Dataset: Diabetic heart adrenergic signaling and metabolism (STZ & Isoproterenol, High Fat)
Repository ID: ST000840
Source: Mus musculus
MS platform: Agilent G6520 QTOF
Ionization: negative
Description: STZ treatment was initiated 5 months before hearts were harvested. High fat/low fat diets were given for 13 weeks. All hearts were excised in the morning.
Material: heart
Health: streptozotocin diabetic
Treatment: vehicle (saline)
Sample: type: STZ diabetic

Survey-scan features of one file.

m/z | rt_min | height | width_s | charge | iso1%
362.034 | 21.49 | 5.0e4 | 8 | 1 | 14
194.895 | 21.50 | 2.5e4 | 8 | - | -
272.870 | 21.50 | 1.3e4 | 8 | - | -
176.885 | 21.50 | 5.5e3 | 8 | 1 | 18
710.071 | 21.52 | 7.4e3 | 8 | 1 | 32
696.064 | 21.60 | 2.1e4 | 18 | - | -
370.008 | 21.60 | 5.4e3 | 25 | 1 | 26
406.986 | 21.62 | 1.3e4 | 19 | 1 | 18
733.016 | 21.62 | 5.1e3 | 20 | 1 | 32
1043.097 | 21.64 | 7.1e3 | 16 | 1 | 44
210.990 | 21.64 | 5.4e3 | 24 | - | -
347.025 | 21.65 | 6.0e5 | 23 | 1 | 12
695.061 | 21.65 | 7.9e4 | 19 | - | -
369.006 | 21.65 | 3.8e4 | 26 | - | -
424.999 | 21.65 | 2.5e4 | 17 | 1 | 19
135.023 | 21.65 | 7.9e3 | 23 | 1 | 8
502.974 | 21.67 | 2.3e4 | 16 | 1 | 24
717.042 | 21.67 | 1.7e4 | 20 | 1 | 29
580.949 | 21.67 | 5.5e3 | 15 | 1 | 33
562.939 | 21.67 | 5.4e3 | 15 | 1 | 33
384.978 | 21.69 | 1.3e4 | 25 | - | -
697.065 | 21.69 | 6.1e3 | 17 | - | -
404.981 | 21.74 | 6.5e3 | 26 | - | -
446.948 | 21.78 | 2.2e4 | 10 | 1 | 22
134.886 | 21.80 | 1.9e4 | 9 | - | -
194.895 | 21.82 | 5.4e4 | 11 | - | -
176.885 | 21.82 | 1.2e4 | 12 | 1 | 21
116.921 | 21.82 | 8.8e3 | 11 | 1 | 15
136.883 | 21.82 | 6.6e3 | 9 | - | -
273.870 | 21.82 | 6.2e3 | 12 | - | -
196.894 | 21.82 | 5.2e3 | 12 | - | -
272.870 | 21.83 | 2.8e4 | 12 | - | -
350.844 | 21.83 | 6.5e3 | 13 | 1 | 28
195.895 | 21.85 | 9.5e3 | 11 | - | -
289.054 | 21.97 | 7.2e4 | 8 | 1 | 12
271.044 | 21.97 | 6.1e4 | 8 | 1 | 13
405.056 | 21.97 | 1.5e4 | 9 | 1 | 17
336.002 | 21.97 | 7.1e3 | 11 | 1 | 11
588.122 | 22.00 | 5.0e3 | 6 | 1 | 25
662.132 | 22.02 | 1.7e4 | 9 | 1 | 30
358.019 | 22.02 | 1.2e4 | 8 | 1 | 13
597.123 | 22.02 | 6.5e3 | 6 | 1 | 21
298.056 | 22.03 | 1.6e5 | 9 | 1 | 11
320.037 | 22.03 | 6.8e3 | 7 | 1 | 14
330.560 | 22.03 | 5.6e3 | 8 | - | -
435.995 | 22.03 | 5.5e3 | 9 | 1 | 24
232.912 | 22.18 | 2.1e4 | 18 | - | -
286.898 | 22.18 | 7.2e3 | 15 | 1 | 16
175.027 | 22.23 | 5.8e3 | 4 | - | -
205.024 | 22.28 | 1.7e4 | 7 | 1 | 10
197.029 | 22.38 | 1.6e4 | 18 | - | -
129.011 | 22.40 | 7.4e3 | 28 | - | -
293.983 | 22.41 | 8.2e3 | 20 | - | -
172.996 | 22.41 | 5.3e3 | 28 | - | -
191.009 | 22.43 | 1.8e5 | 18 | 1 | 7
372.954 | 22.43 | 4.1e4 | 22 | 1 | 21
111.001 | 22.43 | 3.9e4 | 18 | 1 | 7
294.979 | 22.43 | 3.3e4 | 20 | 1 | 15
371.957 | 22.45 | 9.9e3 | 22 | - | -
742.039 | 22.50 | 5.7e3 | 10 | 1 | 28
450.929 | 22.53 | 6.4e3 | 24 | - | -
426.005 | 24.06 | 1.2e5 | 11 | 1 | 13
447.986 | 24.07 | 1.2e4 | 13 | 1 | 16
462.048 | 24.64 | 7.2e4 | 12 | 1 | 18
230.518 | 24.64 | 2.6e4 | 12 | 2 | 17
308.493 | 24.64 | 1.2e4 | 14 | 2 | 34
484.028 | 24.64 | 9.0e3 | 12 | 1 | 20
260.500 | 24.64 | 5.5e3 | 12 | 2 | 35
208.524 | 24.64 | 5.2e3 | 13 | - | -
292.877 | 24.67 | 5.7e3 | 153 | - | -
154.938 | 26.11 | 1.1e4 | 325 | - | -
426.004 | 26.18 | 1.0e4 | 12 | 1 | 15
172.948 | 26.23 | 1.5e4 | 335 | - | -
336.883 | 26.25 | 5.7e3 | 243 | - | -
258.908 | 26.34 | 7.1e3 | 330 | - | -
208.923 | 26.69 | 5.5e3 | 154 | - | -
232.912 | 26.71 | 2.6e4 | 185 | - | -
286.898 | 26.73 | 8.5e3 | 148 | 1 | 18
289.044 | 26.88 | 6.8e3 | 13 | 1 | 26
325.018 | 26.89 | 8.1e3 | 13 | 1 | 28
211.068 | 26.92 | 2.7e4 | 11 | 1 | 17
93.028 | 26.92 | 2.0e4 | 11 | 1 | 7
59.010 | 26.92 | 9.1e3 | 11 | - | -
271.088 | 26.92 | 8.9e3 | 11 | 1 | 17
248.961 | 27.02 | 5.2e3 | 35 | - | -
591.267 | 27.04 | 7.2e3 | 8 | 1 | 35
285.085 | 27.11 | 1.2e4 | 12 | 1 | 26
519.090 | 27.26 | 8.5e3 | 22 | - | -
265.135 | 27.27 | 1.1e4 | 8 | 1 | 14
465.110 | 27.32 | 9.2e3 | 15 | - | -
619.295 | 27.36 | 2.5e4 | 13 | 1 | 39
421.209 | 27.39 | 1.3e4 | 9 | 1 | 26
279.220 | 27.41 | 2.4e4 | 15 | 1 | 23
293.166 | 27.41 | 5.5e3 | 8 | 1 | 16
325.169 | 27.46 | 5.0e3 | 9 | 1 | 25
405.139 | 27.47 | 5.7e4 | 16 | 1 | 33
441.115 | 27.49 | 6.9e4 | 15 | 1 | 31
255.220 | 27.51 | 2.4e4 | 11 | 1 | 20
281.235 | 27.54 | 1.1e4 | 24 | 1 | 21
621.310 | 27.74 | 1.5e4 | 17 | 1 | 35
283.250 | 27.82 | 1.4e4 | 15 | 1 | 21
763.482 | 27.84 | 6.1e3 | 74 | - | -
515.131 | 27.84 | 6.1e3 | 18 | 1 | 42
762.479 | 27.90 | 1.1e4 | 81 | - | -
788.494 | 27.95 | 1.4e4 | 88 | - | -
971.471 | 28.02 | 3.1e4 | 25 | 1 | 55
485.230 | 28.02 | 6.3e3 | 27 | 2 | 52
748.492 | 28.07 | 1.5e4 | 85 | - | -
871.513 | 28.07 | 1.5e4 | 52 | 1 | 51
393.224 | 28.09 | 6.8e3 | 23 | 1 | 24
789.497 | 28.15 | 8.2e3 | 81 | - | -
892.574 | 28.25 | 7.8e3 | 115 | - | -
747.489 | 28.27 | 3.8e4 | 95 | - | -
923.472 | 28.33 | 2.9e4 | 31 | 1 | 48
461.232 | 28.33 | 7.0e3 | 32 | 1 | 21
894.556 | 28.38 | 1.7e4 | 114 | 1 | 56
790.490 | 28.42 | 4.9e3 | 63 | - | -
635.184 | 28.47 | 3.9e4 | 29 | 1 | 49
599.209 | 28.47 | 1.4e4 | 22 | 1 | 49
331.252 | 28.55 | 5.0e3 | 60 | 1 | 28
774.506 | 28.77 | 1.1e4 | 98 | 1 | 32
909.517 | 28.90 | 1.4e5 | 39 | 1 | 54
886.522 | 29.59 | 1.8e5 | 75 | - | -
888.527 | 29.59 | 1.1e4 | 77 | 1 | 23
885.519 | 29.66 | 3.4e5 | 76 | - | -
887.524 | 29.66 | 5.1e4 | 78 | - | -
912.532 | 29.69 | 8.6e3 | 97 | - | -
793.279 | 29.96 | 5.4e3 | 49 | 1 | 66
834.499 | 30.32 | 7.5e4 | 91 | 1 | 51
746.486 | 30.32 | 6.8e4 | 83 | - | -
764.495 | 30.39 | 8.6e3 | 84 | 1 | 51
714.481 | 30.77 | 5.3e3 | 46 | 1 | 47
772.500 | 30.82 | 4.6e4 | 65 | 1 | 52
794.525 | 30.90 | 6.5e3 | 208 | - | -
776.496 | 31.22 | 1.2e4 | 47 | 1 | 52
722.485 | 31.39 | 1.2e4 | 46 | 1 | 66
861.518 | 31.43 | 2.4e4 | 107 | - | -
748.499 | 31.50 | 1.8e4 | 60 | 1 | 63
869.576 | 31.52 | 5.5e3 | 96 | - | -
862.522 | 31.57 | 1.2e4 | 115 | - | -
868.572 | 31.57 | 1.0e4 | 97 | - | -
870.555 | 31.58 | 2.0e4 | 99 | - | -
750.502 | 31.78 | 5.1e3 | 68 | 1 | 32
844.551 | 31.95 | 1.2e4 | 108 | - | -
845.555 | 32.03 | 6.3e3 | 105 | - | -
846.553 | 32.15 | 1.9e4 | 71 | - | -
760.499 | 32.18 | 7.3e3 | 67 | - | -
820.537 | 32.20 | 9.1e3 | 138 | - | -
847.556 | 32.21 | 9.4e3 | 71 | - | -
821.538 | 32.30 | 5.2e3 | 115 | - | -
775.519 | 32.58 | 6.9e3 | 118 | - | -
887.533 | 32.76 | 2.1e4 | 77 | - | -
628.519 | 32.78 | 7.1e3 | 175 | 1 | 46
888.536 | 32.83 | 1.1e4 | 77 | 1 | 33
